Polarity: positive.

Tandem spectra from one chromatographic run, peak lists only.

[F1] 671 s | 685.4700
data <- data.frame(mz = c(72.0855, 86.1001, 185.1731, 199.1876, 200.1947, 201.1293, 202.1309, 213.1636, 215.1092, 227.1829, 228.1854, 229.1272, 245.1956, 267.2431, 296.1978, 328.1925, 396.2764, 441.2923),
  intensity = c(7, 58, 9, 100, 12, 44, 7, 6, 11, 54, 4, 13, 6, 6, 4, 20, 4, 6))

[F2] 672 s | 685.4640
data <- data.frame(mz = c(86.1009, 121.0183, 154.1673, 183.1194, 185.1696, 199.1864, 200.1897, 201.1306, 215.1069, 227.1826, 228.1840, 229.1276, 245.1945, 267.2549, 296.2048, 297.1967, 328.1979, 342.2108),
  intensity = c(85, 9, 8, 13, 18, 100, 16, 54, 32, 60, 13, 8, 11, 7, 12, 8, 24, 13))

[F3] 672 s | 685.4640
data <- data.frame(mz = c(86.0997, 121.0170, 185.1713, 199.1872, 200.1883, 201.1308, 202.1335, 213.1677, 215.1057, 227.1842, 228.1850, 229.1263, 245.1960, 267.2514, 307.1730, 328.1968, 342.2139, 441.2774),
  intensity = c(54, 11, 25, 100, 5, 42, 9, 8, 7, 63, 8, 18, 11, 8, 9, 23, 7, 6))

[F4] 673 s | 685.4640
data <- data.frame(mz = c(86.1003, 121.0147, 169.0995, 183.1169, 185.1701, 199.1871, 200.1915, 201.1288, 202.1331, 213.1706, 215.1086, 227.1834, 229.1260, 245.1942, 325.1826, 328.1959, 329.1985, 342.2079),
  intensity = c(60, 8, 9, 14, 9, 100, 11, 29, 7, 8, 17, 45, 23, 10, 10, 22, 15, 22))

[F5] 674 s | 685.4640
data <- data.frame(mz = c(86.1010, 121.0193, 154.1633, 183.1161, 185.1738, 199.1875, 200.1883, 201.1289, 202.1323, 213.1664, 227.1839, 228.1861, 229.1253, 253.2330, 267.2486, 328.1976, 342.2106, 541.2058),
  intensity = c(64, 10, 15, 20, 10, 100, 18, 76, 13, 9, 61, 8, 14, 8, 22, 22, 8, 14))

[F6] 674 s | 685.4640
data <- data.frame(mz = c(86.1013, 121.0208, 132.1039, 137.0147, 154.1672, 183.1196, 185.1723, 199.1855, 200.1915, 201.1296, 213.1606, 227.1814, 229.1210, 267.2508, 296.2103, 328.1926, 342.2024, 542.2102),
  intensity = c(48, 10, 9, 6, 9, 10, 7, 100, 7, 60, 12, 45, 16, 11, 9, 19, 10, 6))

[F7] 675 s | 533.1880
data <- data.frame(mz = c(72.0844, 96.0845, 114.0954, 291.9757, 292.9820, 293.9864, 305.9903, 306.9976, 309.0647, 350.0903, 376.0721, 377.0771, 378.0681, 392.1022, 393.1046, 394.1002, 416.0971, 429.1345),
  intensity = c(7, 9, 6, 6, 15, 10, 11, 5, 5, 12, 65, 12, 8, 100, 16, 12, 5, 8))

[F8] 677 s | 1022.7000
data <- data.frame(mz = c(86.1004, 185.1708, 199.1870, 201.1295, 227.1828, 229.1258, 328.1957, 338.2401, 342.2110, 352.2576, 356.2516, 370.2686, 395.2764, 441.2826, 465.3443, 469.3398, 483.3545, 671.4499),
  intensity = c(54, 23, 71, 55, 100, 44, 89, 28, 38, 81, 28, 90, 25, 89, 37, 29, 52, 30))

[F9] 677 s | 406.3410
data <- data.frame(mz = c(93.0698, 120.0857, 121.0886, 138.9816, 141.9854, 147.0729, 155.0685, 184.0038, 192.0951, 206.9978, 232.7642, 248.9781, 248.9962, 265.0310, 265.2053, 281.0518, 281.0692, 360.3340),
  intensity = c(8, 100, 36, 12, 10, 16, 8, 8, 11, 7, 7, 12, 9, 17, 9, 9, 16, 15))

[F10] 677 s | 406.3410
data <- data.frame(mz = c(79.0583, 91.0597, 103.0590, 120.0856, 121.0869, 128.0641, 147.0709, 149.0484, 169.9781, 209.0173, 211.1557, 248.9676, 265.0216, 265.0365, 281.0583, 335.2463, 360.3385, 364.1204),
  intensity = c(9, 11, 8, 98, 55, 9, 100, 55, 9, 9, 11, 19, 17, 12, 18, 10, 14, 12))

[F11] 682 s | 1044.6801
data <- data.frame(mz = c(391.2768, 463.2626, 481.2746, 594.3602, 693.4293, 707.4503, 728.5089, 742.5259, 800.4937, 814.5115, 815.5119, 818.5051, 931.5947, 932.5963, 945.6068, 946.6186, 972.6954, 1044.6802),
  intensity = c(2, 2, 1, 3, 4, 4, 2, 2, 3, 3, 1, 2, 3, 1, 3, 1, 1, 100))

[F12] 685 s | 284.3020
data <- data.frame(mz = c(70.0671, 71.0896, 72.0494, 88.0808, 91.0582, 95.0881, 100.0799, 102.0958, 103.1004, 109.1062, 110.1179, 116.1111, 117.1141, 130.1271, 144.1456, 191.0886, 200.2028, 284.3032),
  intensity = c(2, 2, 12, 3, 1, 2, 8, 13, 1, 1, 1, 12, 2, 7, 2, 1, 1, 100))

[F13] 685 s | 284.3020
data <- data.frame(mz = c(67.0586, 70.0692, 71.0898, 72.0480, 81.0751, 85.1058, 87.0725, 95.0867, 100.0791, 101.0812, 102.0955, 114.0950, 116.1117, 117.1158, 130.1271, 131.1253, 144.1428, 284.3032),
  intensity = c(1, 1, 1, 10, 1, 1, 1, 1, 6, 1, 12, 1, 17, 1, 6, 1, 1, 100))

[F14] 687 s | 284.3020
data <- data.frame(mz = c(71.0891, 72.0482, 81.0735, 85.1053, 87.0715, 88.0792, 95.0900, 97.1054, 100.0802, 102.0957, 114.0964, 116.1114, 117.1138, 130.1271, 131.1314, 144.1446, 158.1612, 284.3035),
  intensity = c(1, 12, 1, 1, 1, 1, 1, 1, 7, 10, 1, 19, 1, 8, 1, 2, 1, 100))

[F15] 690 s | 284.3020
data <- data.frame(mz = c(71.0904, 72.0479, 81.0720, 85.1046, 87.0741, 88.0796, 95.0892, 100.0787, 102.0957, 114.0954, 116.1120, 117.1144, 128.1135, 130.1272, 131.1333, 144.1403, 167.0886, 284.3029),
  intensity = c(1, 7, 1, 1, 1, 1, 1, 8, 8, 2, 15, 1, 1, 7, 1, 1, 1, 100))

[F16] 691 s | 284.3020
data <- data.frame(mz = c(72.0489, 81.0731, 85.1057, 86.0650, 88.0795, 95.0879, 100.0804, 102.0954, 106.0911, 108.0683, 114.0933, 116.1113, 117.1155, 130.1269, 144.1438, 145.1430, 166.0754, 284.3033),
  intensity = c(6, 1, 1, 1, 1, 2, 6, 8, 1, 1, 3, 12, 1, 4, 2, 1, 1, 100))

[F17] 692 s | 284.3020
data <- data.frame(mz = c(70.0685, 72.0495, 87.0706, 88.0820, 95.0929, 100.0789, 102.0936, 106.0890, 114.0947, 116.1115, 130.1253, 138.9577, 144.1474, 153.0228, 155.0875, 268.2668, 270.2961, 284.3037),
  intensity = c(1, 8, 1, 6, 2, 9, 8, 3, 1, 19, 5, 2, 1, 2, 1, 1, 1, 100))

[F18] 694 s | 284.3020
data <- data.frame(mz = c(70.0778, 72.0485, 83.0864, 88.0801, 91.0612, 100.0806, 102.0946, 106.0903, 116.1126, 130.1248, 131.0857, 138.9525, 144.1424, 156.9708, 162.0170, 225.1705, 245.1313, 284.3044),
  intensity = c(3, 8, 3, 5, 3, 6, 4, 5, 11, 7, 2, 2, 2, 2, 2, 2, 2, 100))

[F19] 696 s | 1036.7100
data <- data.frame(mz = c(86.1002, 199.1881, 201.1299, 227.1827, 229.1250, 245.1944, 328.1964, 342.2086, 352.2561, 356.2508, 370.2687, 371.2722, 441.2826, 455.2971, 465.3443, 483.3570, 596.4410, 685.4680),
  intensity = c(69, 70, 44, 100, 40, 31, 55, 60, 79, 30, 69, 23, 56, 34, 23, 56, 27, 33))

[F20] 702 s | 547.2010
data <- data.frame(mz = c(86.1006, 110.1013, 128.1117, 252.9618, 291.9766, 292.9814, 293.9868, 305.9897, 309.0629, 320.0073, 334.0194, 350.0917, 376.0709, 377.0759, 392.1019, 393.1027, 394.0973, 429.1302),
  intensity = c(12, 7, 6, 5, 6, 13, 10, 17, 6, 5, 5, 13, 59, 10, 100, 16, 15, 10))

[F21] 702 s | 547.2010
data <- data.frame(mz = c(86.0997, 110.1004, 115.0802, 128.1110, 292.9843, 293.9830, 305.9905, 320.0001, 350.0897, 376.0706, 377.0739, 378.0660, 392.1023, 393.1030, 394.1005, 416.1042, 418.1103, 429.1346),
  intensity = c(12, 8, 8, 5, 13, 5, 11, 5, 11, 58, 9, 9, 100, 15, 13, 5, 5, 8))

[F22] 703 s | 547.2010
data <- data.frame(mz = c(86.1004, 110.1012, 128.1127, 266.9820, 292.9847, 293.9885, 305.9923, 306.9970, 350.0942, 374.0910, 376.0724, 377.0717, 392.1033, 393.1061, 394.0999, 416.1027, 429.1336, 434.1129),
  intensity = c(12, 8, 5, 4, 12, 9, 9, 4, 13, 5, 60, 10, 100, 15, 10, 5, 5, 5))

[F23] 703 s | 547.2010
data <- data.frame(mz = c(86.1004, 110.1007, 112.1179, 128.1118, 291.9756, 292.9820, 293.9898, 305.9911, 334.0201, 350.0891, 374.0907, 376.0705, 377.0719, 378.0700, 392.1021, 393.1052, 394.0945, 429.1318),
  intensity = c(10, 8, 6, 5, 7, 14, 7, 15, 5, 11, 6, 67, 15, 9, 100, 16, 12, 9))

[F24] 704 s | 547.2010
data <- data.frame(mz = c(86.1007, 110.1010, 115.0788, 128.1117, 266.9789, 292.9818, 293.9879, 305.9899, 320.0060, 334.0241, 350.0890, 376.0691, 377.0750, 378.0635, 392.1017, 393.1063, 394.0959, 429.1373),
  intensity = c(12, 8, 8, 8, 5, 17, 12, 15, 8, 7, 11, 73, 9, 5, 100, 18, 13, 9))

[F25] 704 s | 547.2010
data <- data.frame(mz = c(86.0993, 110.1003, 112.1161, 115.0799, 128.1116, 292.9828, 293.9860, 305.9901, 350.0888, 374.0917, 376.0701, 377.0717, 378.0704, 392.1022, 393.1033, 394.1012, 429.1365, 434.1135),
  intensity = c(9, 7, 6, 7, 6, 18, 9, 15, 10, 5, 59, 12, 6, 100, 16, 12, 8, 6))

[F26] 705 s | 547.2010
data <- data.frame(mz = c(86.1003, 110.0993, 112.1168, 115.0803, 128.1130, 292.9826, 293.9894, 305.9907, 320.0078, 350.0896, 374.0895, 376.0703, 377.0728, 378.0692, 392.1014, 393.1030, 394.0997, 429.1338),
  intensity = c(12, 9, 8, 10, 9, 17, 7, 17, 6, 11, 6, 70, 13, 9, 100, 18, 8, 12))

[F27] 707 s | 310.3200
data <- data.frame(mz = c(72.0485, 73.0506, 77.0438, 79.0563, 83.0883, 88.0780, 91.0605, 93.0755, 97.1035, 100.0792, 107.0902, 114.0941, 114.8875, 128.1101, 145.0989, 171.1141, 180.1022, 211.1613),
  intensity = c(100, 2, 2, 2, 6, 2, 2, 4, 2, 12, 4, 13, 2, 6, 2, 2, 2, 2))

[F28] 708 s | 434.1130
data <- data.frame(mz = c(141.9843, 183.9936, 224.9668, 248.9685, 252.9658, 266.9790, 291.0036, 292.9849, 293.9862, 305.9922, 306.9962, 320.0089, 350.0909, 374.0901, 376.0727, 392.1020, 393.1037, 394.0982),
  intensity = c(11, 6, 7, 5, 3, 11, 3, 7, 6, 6, 5, 5, 14, 13, 15, 100, 19, 13))

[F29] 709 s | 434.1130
data <- data.frame(mz = c(141.9821, 183.9938, 224.9691, 248.9693, 252.9650, 266.9800, 291.0009, 292.9852, 293.9874, 305.9915, 306.9989, 320.0080, 350.0919, 374.0927, 376.0749, 392.1021, 393.1068, 394.0995),
  intensity = c(14, 5, 7, 5, 5, 11, 3, 8, 3, 5, 6, 4, 16, 12, 11, 100, 15, 8))

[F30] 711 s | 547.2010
data <- data.frame(mz = c(86.1003, 110.1017, 112.1143, 252.9644, 291.9754, 292.9835, 293.9872, 305.9917, 309.0616, 334.0238, 350.0881, 376.0714, 377.0730, 378.0701, 392.1023, 393.1057, 394.0978, 485.1996),
  intensity = c(10, 8, 5, 6, 7, 18, 11, 15, 5, 5, 10, 85, 12, 10, 100, 16, 10, 5))

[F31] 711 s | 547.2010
data <- data.frame(mz = c(86.1005, 110.1011, 112.1162, 252.9633, 291.9741, 292.9823, 293.9881, 305.9911, 320.0075, 350.0906, 374.0911, 376.0708, 377.0740, 378.0686, 392.1020, 393.1048, 394.0968, 434.1107),
  intensity = c(9, 7, 4, 5, 7, 21, 7, 16, 5, 14, 7, 84, 14, 8, 100, 17, 12, 5))

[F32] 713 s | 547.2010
data <- data.frame(mz = c(86.1003, 110.1008, 291.9757, 292.9827, 293.9882, 305.9922, 334.0215, 350.0905, 374.0905, 376.0710, 377.0731, 378.0703, 392.1027, 393.1048, 394.0973, 406.1190, 416.1043, 434.1136),
  intensity = c(10, 6, 6, 24, 11, 18, 6, 12, 6, 86, 16, 8, 100, 20, 12, 6, 5, 6))

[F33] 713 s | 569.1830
data <- data.frame(mz = c(379.0204, 393.0440, 400.0685, 414.0833, 426.0844, 427.0845, 427.2086, 438.0802, 440.1021, 441.1081, 453.0970, 454.1028, 468.1188, 483.1751, 507.1810, 508.1762, 525.1937, 526.1984),
  intensity = c(13, 14, 49, 28, 90, 34, 79, 30, 42, 14, 42, 20, 14, 44, 78, 16, 100, 24))

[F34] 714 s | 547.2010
data <- data.frame(mz = c(86.1000, 110.1011, 291.9746, 292.9833, 293.9883, 305.9914, 334.0215, 350.0907, 374.0884, 376.0710, 377.0742, 378.0706, 392.1018, 393.1041, 394.0988, 406.1177, 416.1027, 434.1143),
  intensity = c(9, 5, 7, 23, 11, 19, 5, 13, 5, 85, 15, 10, 100, 18, 12, 10, 6, 6))

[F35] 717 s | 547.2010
data <- data.frame(mz = c(86.1007, 291.9739, 292.9835, 293.9861, 305.9915, 306.9963, 334.0219, 350.0894, 364.1065, 376.0710, 377.0719, 390.0869, 392.1018, 393.1046, 394.0985, 406.1183, 407.1228, 408.1155),
  intensity = c(9, 9, 32, 13, 27, 8, 12, 13, 8, 74, 13, 39, 100, 17, 11, 82, 15, 8))

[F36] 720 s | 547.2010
data <- data.frame(mz = c(96.0852, 101.0631, 114.0948, 292.9823, 293.9894, 305.9904, 320.0092, 334.0229, 348.0398, 364.1075, 376.0724, 390.0869, 391.0926, 392.0978, 406.1181, 407.1199, 408.1144, 443.1478),
  intensity = c(7, 8, 7, 17, 9, 20, 6, 8, 6, 11, 19, 55, 9, 33, 100, 16, 10, 8))

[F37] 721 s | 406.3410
data <- data.frame(mz = c(83.0007, 95.0847, 98.0087, 109.0989, 121.1034, 141.9846, 143.9755, 165.9830, 192.9921, 224.9696, 235.0093, 248.9653, 264.9841, 267.9744, 301.9902, 306.9930, 320.0038, 406.3355),
  intensity = c(34, 69, 36, 33, 34, 77, 84, 100, 58, 64, 33, 47, 33, 36, 57, 44, 91, 55))

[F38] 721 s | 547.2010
data <- data.frame(mz = c(96.0859, 101.0634, 266.9788, 292.9834, 293.9863, 305.9902, 334.0224, 348.0427, 364.1056, 376.0702, 390.0868, 391.0895, 392.1003, 393.1038, 406.1187, 407.1223, 408.1161, 443.1508),
  intensity = c(8, 5, 5, 17, 7, 16, 10, 6, 11, 14, 50, 10, 34, 5, 100, 14, 11, 8))

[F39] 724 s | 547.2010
data <- data.frame(mz = c(96.0855, 101.0643, 114.0953, 291.9757, 292.9837, 305.9892, 320.0117, 334.0214, 348.0423, 364.1074, 376.0714, 390.0858, 392.0998, 406.1189, 407.1236, 408.1194, 443.1495, 448.1273),
  intensity = c(10, 5, 5, 6, 15, 21, 6, 8, 8, 10, 15, 50, 25, 100, 12, 10, 8, 7))

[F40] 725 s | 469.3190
data <- data.frame(mz = c(57.0690, 107.0897, 109.1119, 116.0562, 117.0764, 129.0582, 143.0813, 172.1210, 200.1584, 251.9531, 292.9699, 296.7061, 326.9811, 348.0429, 377.1694, 423.2194, 431.3434, 458.4454),
  intensity = c(9, 9, 14, 91, 8, 7, 16, 100, 6, 6, 7, 6, 8, 9, 18, 22, 7, 8))

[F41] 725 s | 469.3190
data <- data.frame(mz = c(70.0702, 81.0750, 83.0816, 84.0874, 88.0803, 116.0584, 132.0889, 148.1225, 172.1224, 173.1355, 201.1591, 244.1396, 326.9797, 388.0714, 401.0764, 412.0994, 430.2386, 454.1685),
  intensity = c(10, 7, 29, 7, 11, 100, 11, 8, 72, 20, 8, 9, 12, 7, 10, 7, 8, 10))

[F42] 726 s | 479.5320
data <- data.frame(mz = c(69.0731, 70.0797, 83.0902, 84.0947, 85.1052, 91.0554, 95.0902, 97.1031, 109.1071, 150.1495, 181.1625, 321.0059, 333.0009, 350.0938, 376.0715, 392.0975, 394.0990, 438.4839),
  intensity = c(32, 22, 25, 13, 27, 14, 20, 100, 15, 13, 13, 22, 15, 13, 22, 54, 19, 13))

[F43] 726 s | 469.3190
data <- data.frame(mz = c(116.0590, 116.1078, 117.0581, 117.0667, 135.1280, 136.0264, 139.1187, 149.1404, 172.1219, 183.1399, 185.1423, 190.0711, 200.1221, 256.9854, 346.2509, 370.0242, 385.2226, 414.3130),
  intensity = c(100, 13, 11, 17, 16, 16, 10, 11, 92, 13, 10, 15, 23, 10, 29, 13, 23, 11))

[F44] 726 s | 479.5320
data <- data.frame(mz = c(79.0575, 81.0751, 83.0894, 95.0954, 97.1062, 97.1143, 105.0676, 131.0953, 141.0763, 154.0365, 185.1381, 307.0003, 363.2138, 374.0818, 377.9755, 392.1032, 394.1056, 399.9363),
  intensity = c(27, 32, 86, 30, 74, 22, 47, 24, 29, 26, 31, 42, 22, 57, 50, 100, 23, 23))

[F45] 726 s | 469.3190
data <- data.frame(mz = c(112.0590, 116.0577, 119.0884, 127.0873, 147.0710, 161.0519, 168.9701, 172.1222, 174.1387, 181.0874, 244.1123, 268.0334, 362.1650, 388.1100, 399.8575, 429.3500, 437.1737, 445.1020),
  intensity = c(13, 54, 15, 10, 9, 9, 9, 100, 8, 9, 17, 12, 10, 10, 8, 9, 11, 9))

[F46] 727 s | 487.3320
data <- data.frame(mz = c(73.0278, 105.0803, 124.1256, 136.0814, 147.1243, 160.1245, 165.0937, 173.0447, 184.1211, 262.9684, 279.2167, 302.0810, 305.2231, 409.8003, 443.3402, 444.3479, 470.3113, 487.3288),
  intensity = c(2, 3, 4, 7, 2, 3, 2, 3, 2, 2, 2, 2, 2, 3, 65, 29, 3, 100))

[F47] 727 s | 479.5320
data <- data.frame(mz = c(67.0586, 69.0741, 71.0889, 81.0760, 83.0879, 91.0623, 95.0942, 97.1058, 111.1237, 119.0852, 131.0925, 169.9798, 350.0875, 392.1072, 393.1045, 394.0920, 461.9559, 463.2212),
  intensity = c(37, 41, 58, 53, 91, 55, 53, 100, 43, 42, 47, 44, 35, 53, 67, 45, 36, 32))

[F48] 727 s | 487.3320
data <- data.frame(mz = c(117.0737, 168.1002, 173.1396, 242.0368, 244.2708, 293.1969, 295.9922, 377.0717, 409.3111, 409.7848, 425.3308, 425.3632, 429.5152, 443.3416, 444.3404, 448.1646, 469.3193, 487.3299),
  intensity = c(2, 2, 2, 2, 1, 7, 2, 3, 1, 3, 3, 2, 1, 67, 19, 2, 4, 100))

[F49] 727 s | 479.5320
data <- data.frame(mz = c(69.0740, 71.0921, 81.0712, 83.0882, 85.1042, 97.1002, 97.1090, 109.1077, 111.1226, 145.1063, 149.0314, 185.1389, 350.0873, 376.0760, 392.1004, 417.2884, 460.9686, 461.9557),
  intensity = c(43, 16, 16, 100, 30, 27, 58, 17, 15, 28, 23, 17, 19, 19, 76, 16, 30, 18))

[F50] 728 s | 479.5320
data <- data.frame(mz = c(69.0759, 71.0897, 81.0757, 83.0886, 85.1059, 95.0917, 97.1070, 98.1097, 151.1183, 168.0653, 170.9805, 171.9774, 171.9953, 181.1105, 198.1489, 292.9685, 392.1014, 434.1410),
  intensity = c(38, 33, 26, 100, 85, 53, 82, 27, 27, 31, 28, 42, 58, 46, 27, 33, 68, 31))

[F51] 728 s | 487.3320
data <- data.frame(mz = c(93.0846, 145.0996, 163.1534, 165.0743, 174.1271, 183.1181, 207.1072, 211.1487, 221.1236, 293.1932, 293.2299, 443.3411, 444.3446, 445.3596, 447.3432, 448.1693, 469.3169, 487.3312),
  intensity = c(2, 1, 2, 1, 2, 2, 2, 2, 2, 2, 2, 71, 20, 2, 1, 3, 7, 100))

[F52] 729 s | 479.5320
data <- data.frame(mz = c(55.0595, 57.0743, 69.0695, 79.0559, 83.0893, 97.1053, 98.1116, 109.1001, 111.1209, 117.0741, 131.0945, 155.0928, 169.9827, 221.2080, 233.1373, 318.9905, 392.0939, 393.0997),
  intensity = c(13, 13, 17, 14, 100, 60, 15, 14, 24, 20, 17, 13, 14, 13, 17, 18, 24, 34))

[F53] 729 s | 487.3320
data <- data.frame(mz = c(148.0741, 154.1632, 157.1082, 184.1229, 195.1230, 219.9630, 274.0085, 275.1324, 277.1265, 310.0283, 416.8416, 417.8473, 418.8228, 443.3393, 444.3445, 445.3561, 448.1848, 487.3322),
  intensity = c(2, 3, 4, 2, 3, 2, 2, 2, 2, 2, 5, 5, 3, 67, 21, 3, 3, 100))

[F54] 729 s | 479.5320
data <- data.frame(mz = c(69.0741, 77.0425, 83.0899, 85.1032, 95.0864, 97.1072, 109.0736, 111.1211, 111.1304, 143.9997, 169.9802, 185.0969, 197.0800, 240.2352, 293.9970, 334.9460, 348.0448, 349.1468),
  intensity = c(47, 21, 73, 41, 33, 100, 17, 21, 14, 19, 19, 15, 31, 15, 15, 19, 13, 15))

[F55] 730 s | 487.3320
data <- data.frame(mz = c(82.0792, 109.1052, 112.0249, 121.1036, 154.1232, 183.1216, 185.1413, 227.1347, 241.1291, 292.9854, 391.2254, 417.8603, 425.3235, 443.3389, 444.3483, 448.1763, 471.2997, 487.3305),
  intensity = c(2, 5, 2, 3, 3, 3, 3, 2, 4, 3, 2, 2, 3, 68, 17, 7, 2, 100))

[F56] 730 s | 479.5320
data <- data.frame(mz = c(55.0567, 69.0737, 83.0901, 95.0892, 97.1068, 111.1206, 141.9816, 145.0999, 168.0021, 169.9794, 191.1668, 220.1293, 264.0530, 335.2343, 366.0305, 392.0923, 435.1487, 461.3001),
  intensity = c(42, 95, 59, 47, 70, 70, 29, 100, 28, 93, 46, 23, 77, 27, 25, 27, 26, 33))

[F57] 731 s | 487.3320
data <- data.frame(mz = c(95.0901, 145.1211, 163.1523, 168.9726, 186.1556, 206.9901, 213.1772, 226.1832, 376.0707, 407.1654, 416.8460, 435.1397, 443.3404, 444.3439, 448.1634, 449.1566, 469.2345, 487.3293),
  intensity = c(13, 12, 17, 9, 8, 9, 12, 7, 11, 7, 9, 8, 52, 17, 10, 6, 12, 100))

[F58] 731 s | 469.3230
data <- data.frame(mz = c(91.0556, 95.0910, 101.0606, 116.0568, 118.0689, 137.1395, 149.0361, 161.1377, 172.1212, 173.1271, 287.8592, 290.1839, 291.1466, 293.9864, 354.2116, 386.1903, 429.1272, 455.1596),
  intensity = c(10, 39, 10, 100, 11, 9, 12, 15, 83, 24, 11, 15, 11, 11, 11, 10, 15, 14))

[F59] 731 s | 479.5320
data <- data.frame(mz = c(69.0746, 83.0892, 85.1044, 95.0912, 97.1041, 111.1251, 154.1248, 169.9814, 189.0191, 199.1180, 217.1372, 224.1007, 266.1310, 266.9722, 337.1789, 375.0985, 392.0830, 392.1097),
  intensity = c(100, 85, 37, 35, 83, 32, 18, 15, 14, 13, 12, 16, 12, 19, 12, 13, 28, 37))

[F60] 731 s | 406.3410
data <- data.frame(mz = c(95.0869, 98.0099, 123.0210, 141.9860, 165.9861, 182.9834, 187.0414, 223.0031, 224.9710, 248.9785, 250.9750, 266.9811, 293.7376, 306.9956, 309.0063, 360.3334, 364.1175, 390.1087),
  intensity = c(47, 77, 42, 62, 74, 72, 35, 63, 63, 44, 55, 89, 40, 90, 40, 100, 73, 40))
